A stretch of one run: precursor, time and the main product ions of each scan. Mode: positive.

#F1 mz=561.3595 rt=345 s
561.3585 | 100
525.3483 | 40
525.8497 | 24
526.3492 | 8
559.3620 | 5
524.3367 | 4
526.8481 | 2
519.2559 | 2
558.6884 | 2
558.0233 | 2
558.3542 | 1
559.5143 | 1

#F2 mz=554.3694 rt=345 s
554.3688 | 100
525.3483 | 1
524.3423 | 1

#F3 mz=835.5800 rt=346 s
835.5801 | 100

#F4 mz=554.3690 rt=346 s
554.3685 | 100
552.6750 | 1

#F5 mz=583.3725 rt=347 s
583.3723 | 100
554.3683 | 35
554.8709 | 17
555.3713 | 5
519.2599 | 4
581.3708 | 3
117.0221 | 2
546.3525 | 2
555.8805 | 1
546.8604 | 1
525.3468 | 1

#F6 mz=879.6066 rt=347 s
879.6061 | 100
857.5669 | 3
858.5612 | 2
519.2545 | 1
877.0631 | 1

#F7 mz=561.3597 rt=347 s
561.3585 | 100
525.3456 | 46
525.8483 | 25
524.3383 | 21
559.3618 | 14
526.3481 | 9
524.8409 | 8
559.8594 | 7
559.5165 | 5
519.2542 | 5
558.0186 | 4
558.3508 | 4
131.0397 | 2
518.3461 | 2

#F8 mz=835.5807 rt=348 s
835.5803 | 100

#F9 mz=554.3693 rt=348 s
554.3689 | 100
553.3440 | 2
553.8467 | 1

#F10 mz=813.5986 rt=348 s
157.0941 | 100
99.0434 | 27
115.0411 | 21
117.0567 | 12
158.0992 | 9
175.1062 | 7
810.5602 | 6
782.0138 | 6
811.0190 | 5
215.1413 | 5
101.0591 | 5
811.5648 | 4
781.5057 | 4
809.5699 | 4

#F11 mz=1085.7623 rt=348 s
1085.7610 | 100
1083.7134 | 1
117.0578 | 1

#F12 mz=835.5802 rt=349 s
835.5803 | 100

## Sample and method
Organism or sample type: Paenibacillus
Mass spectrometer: impact HD
Study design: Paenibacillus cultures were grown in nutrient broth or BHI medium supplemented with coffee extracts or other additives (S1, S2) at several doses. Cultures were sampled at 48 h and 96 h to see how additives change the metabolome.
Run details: treatment: no additive; time: 96 h; medium: Nutrient Broth; material: bacterial culture extract
Data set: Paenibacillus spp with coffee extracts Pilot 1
